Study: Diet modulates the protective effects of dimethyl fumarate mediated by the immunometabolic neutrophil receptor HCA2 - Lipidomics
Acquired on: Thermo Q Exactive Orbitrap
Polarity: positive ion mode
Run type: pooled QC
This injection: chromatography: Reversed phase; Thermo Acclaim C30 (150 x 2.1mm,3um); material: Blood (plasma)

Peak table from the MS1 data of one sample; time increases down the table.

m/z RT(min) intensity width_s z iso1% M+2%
767.456 1.18 6.3e6 13 - - -
773.956 1.20 8.1e6 13 2 78 -
562.340 1.20 7.2e6 13 - - -
512.982 1.20 6.9e6 18 3 105 -
795.969 1.20 6.5e6 15 2 156 -
1106.645 1.20 5.9e6 15 - - -
707.919 1.20 5.0e6 10 - - -
1282.749 1.20 4.7e6 7 - - -
522.317 1.20 4.5e6 15 - - -
743.428 1.20 2.9e6 13 - - -
868.505 1.20 2.9e6 18 - - -
1133.647 1.20 2.3e6 15 - - -
543.985 1.23 8.7e6 5 3 73 -
558.660 1.23 7.3e6 10 3 58 -
584.353 1.23 6.0e6 18 2 62 -
437.233 1.23 5.3e6 8 - - -
595.320 1.23 3.7e6 10 - - -
1018.594 1.23 3.6e6 15 - - -
699.402 1.23 2.9e6 18 - - -
679.407 1.23 2.5e6 18 - - -
536.658 1.23 2.4e6 15 - - -
806.960 1.25 8.4e6 13 2 106 -
481.258 1.25 8.0e6 10 - - -
525.285 1.25 7.7e6 10 - - -
828.973 1.25 6.5e6 9 2 88 -
858.973 1.25 6.0e6 10 2 89 -
589.308 1.25 6.0e6 9 - - -
892.535 1.25 5.1e6 15 2 76 -
914.547 1.25 4.5e6 15 2 91 -
1067.573 1.25 4.5e6 12 - - -
1551.858 1.25 4.4e6 12 - - -
754.421 1.25 4.3e6 11 - - -
902.999 1.25 4.2e6 10 - - -
514.634 1.25 4.2e6 6 - - -
829.435 1.25 3.8e6 10 - - -
588.010 1.25 3.7e6 11 - - -
499.958 1.25 3.3e6 14 3 76 -
873.502 1.25 3.1e6 10 - - -
785.412 1.25 2.5e6 11 - - -
1326.772 1.25 1.9e6 18 - - -
941.515 1.28 8.6e6 8 2 79 -
850.985 1.28 8.4e6 13 2 64 -
1287.704 1.28 8.4e6 10 1 51 -
660.856 1.28 8.2e6 11 2 63 -
1303.677 1.28 8.2e6 10 1 79 -
949.503 1.28 8.1e6 9 2 104 -
1391.732 1.28 8.1e6 10 1 61 42
1479.782 1.28 7.7e6 10 1 53 -
705.384 1.28 7.5e6 10 - - -
1331.730 1.28 7.3e6 11 1 82 -
1243.678 1.28 7.1e6 12 - - -
1215.626 1.28 7.0e6 10 1 67 -
1111.598 1.28 7.0e6 11 - - -
671.320 1.28 6.9e6 12 2 82 -
1435.758 1.28 6.7e6 10 1 72 -
1155.626 1.28 6.6e6 7 - - -
619.307 1.28 6.4e6 12 2 51 -
935.978 1.28 6.1e6 12 - - -
1507.835 1.28 5.7e6 11 - - -
993.529 1.28 5.0e6 11 - - -
1171.599 1.28 4.6e6 10 - - -
1083.550 1.28 4.4e6 8 - - -
567.292 1.28 4.3e6 10 - - -
649.308 1.28 4.1e6 7 - - -
569.310 1.28 4.0e6 10 - - -
801.382 1.28 3.8e6 10 - - -
741.386 1.28 3.8e6 10 - - -
613.336 1.28 3.7e6 13 - - -
578.993 1.28 3.6e6 10 - - -
774.959 1.28 3.5e6 18 - - -
639.346 1.28 3.4e6 15 - - -
1127.574 1.28 3.2e6 12 - - -
845.408 1.28 3.1e6 12 - - -
1199.653 1.31 7.9e6 10 1 48 -
1375.755 1.31 7.1e6 10 1 61 -
793.435 1.31 6.6e6 12 2 74 -
1419.782 1.31 6.2e6 12 1 58 -
1523.808 1.31 5.7e6 10 1 78 -
1463.809 1.31 5.6e6 11 1 72 -
880.986 1.31 3.9e6 15 2 125 -
534.968 1.31 3.5e6 12 - - -
616.831 1.35 3.6e6 15 - - -
1150.672 1.35 2.8e6 21 - - -
557.677 1.39 2.6e6 8 - - -
441.243 1.39 2.2e6 8 - - -
480.274 1.43 2.4e6 8 - - -
395.267 1.43 2.1e6 11 - - -
533.322 1.43 1.6e6 10 - - -
346.007 1.43 1.2e6 26 - - -
471.185 1.48 2.0e6 10 1 29 -
266.171 1.48 9.0e5 8 - - -
282.202 1.48 5.5e5 8 - - -
427.263 1.53 7.0e6 15 1 24 3
443.237 1.53 2.8e6 13 - - -
331.042 1.53 1.5e6 17 - - -
302.017 1.53 1.0e6 29 - - -
495.149 1.53 8.8e5 8 - - -
293.096 1.53 8.1e5 19 - - -
820.521 1.53 6.0e5 10 1 47 -
387.271 1.53 5.9e5 8 - - -
842.534 1.53 5.8e5 14 2 83 -
369.261 1.53 5.6e5 8 - - -
865.048 1.53 5.4e5 10 - - -
798.508 1.53 4.1e5 11 2 86 -
886.558 1.53 4.1e5 14 2 153 -
623.132 1.53 3.2e5 10 - - -
641.076 1.53 2.7e5 11 - - -
776.494 1.53 2.5e5 15 2 83 -
612.395 1.53 2.0e5 17 - - -
504.168 1.56 5.5e6 8 1 29 37
490.194 1.56 1.7e6 11 1 23 64
250.176 1.56 8.7e5 8 - - -
321.240 1.56 6.4e5 7 - - -
497.145 1.56 4.8e5 10 - - -
536.332 1.56 3.7e5 20 - - -
511.122 1.56 3.3e5 10 - - -
310.233 1.56 3.0e5 8 - - -
256.298 1.56 2.9e5 28 - - -
361.232 1.56 2.3e5 7 - - -
425.133 1.56 2.0e5 7 - - -
395.238 1.56 1.8e5 11 - - -
501.286 1.59 1.7e6 8 1 32 -
512.331 1.59 1.5e6 11 1 22 -
302.148 1.59 1.2e6 11 1 14 -
353.227 1.59 1.0e6 17 1 23 -
389.154 1.59 7.2e5 13 1 18 -
464.280 1.59 5.6e5 11 - - -
350.147 1.59 5.0e5 8 - - -
295.225 1.59 4.1e5 15 - - -
335.146 1.59 4.1e5 11 - - -
871.335 1.59 3.0e5 12 - - -
500.301 1.59 2.5e5 11 - - -
781.331 1.59 2.5e5 7 - - -
482.291 1.59 2.5e5 11 1 46 -
763.974 1.59 2.2e5 14 - - -
456.329 1.59 2.1e5 8 - - -
494.188 1.59 2.0e5 8 - - -
694.206 1.59 2.0e5 8 - - -
372.129 1.59 1.9e5 7 - - -
533.122 1.59 1.7e5 8 - - -
359.041 1.59 1.6e5 12 - - -
405.128 1.61 3.3e5 11 - - -
369.201 1.61 3.2e5 11 - - -
534.314 1.61 2.8e5 12 - - -
771.482 1.61 2.7e5 11 - - -
754.476 1.61 2.6e5 22 - - -
552.326 1.61 2.0e5 8 - - -
518.320 1.61 1.7e5 10 - - -
289.105 1.64 6.9e5 11 1 23 -
605.122 1.64 3.6e5 10 - - -
589.148 1.64 3.6e5 7 - - -
865.551 1.64 3.2e5 15 - - -
587.151 1.64 2.9e5 12 1 32 -
471.264 1.64 2.8e5 8 - - -
264.194 1.64 2.2e5 8 - - -
890.554 1.64 2.2e5 10 - - -
698.025 1.64 2.2e5 16 1 42 -
620.169 1.64 2.0e5 13 - - -
667.095 1.64 2.0e5 7 - - -
415.208 1.64 1.8e5 10 - - -
607.120 1.64 1.7e5 9 - - -
582.196 1.67 1.7e6 12 1 23 92
316.163 1.67 1.0e6 10 1 15 -
586.190 1.67 5.5e5 10 - - -
538.347 1.67 4.5e5 11 1 30 -
603.125 1.67 3.1e5 12 - - -
435.211 1.67 2.9e5 9 - - -
301.096 1.67 2.4e5 8 - - -
368.277 1.67 2.3e5 10 - - -
618.172 1.67 2.2e5 9 - - -
419.238 1.67 1.7e5 10 - - -
753.471 1.70 4.8e5 21 - - -
720.007 1.70 2.5e5 20 1 50 -
453.164 1.70 2.1e5 10 1 44 -
769.444 1.70 2.0e5 14 - - -
772.927 1.70 1.7e5 9 - - -
611.312 1.70 1.6e5 8 - - -
726.023 1.70 1.6e5 13 - - -
344.277 1.73 1.6e6 11 1 17 -
425.227 1.73 1.0e6 11 1 24 -
560.330 1.73 3.1e5 20 - - -
761.322 1.73 2.8e5 14 1 55 32
735.978 1.73 1.8e5 37 - - -
343.293 1.73 1.8e5 7 - - -
734.386 1.73 1.8e5 12 - - -
665.430 1.73 1.8e5 18 - - -
409.253 1.76 1.6e6 12 1 25 -
379.128 1.76 8.5e5 12 1 30 -
478.230 1.78 9.2e5 11 1 19 -
358.199 1.78 6.2e5 12 1 31 -
674.198 1.78 5.4e5 12 1 42 -
422.263 1.78 3.3e5 9 1 29 -
367.243 1.78 1.7e5 9 - - -
411.269 1.78 1.6e5 19 - - -
462.256 1.81 2.1e6 11 1 25 -
676.195 1.81 8.7e5 12 1 29 48
540.362 1.81 3.4e5 11 1 25 -
355.260 1.81 2.3e5 8 1 36 -
833.529 1.81 2.0e5 9 2 66 -
875.545 1.81 1.9e5 8 - - -
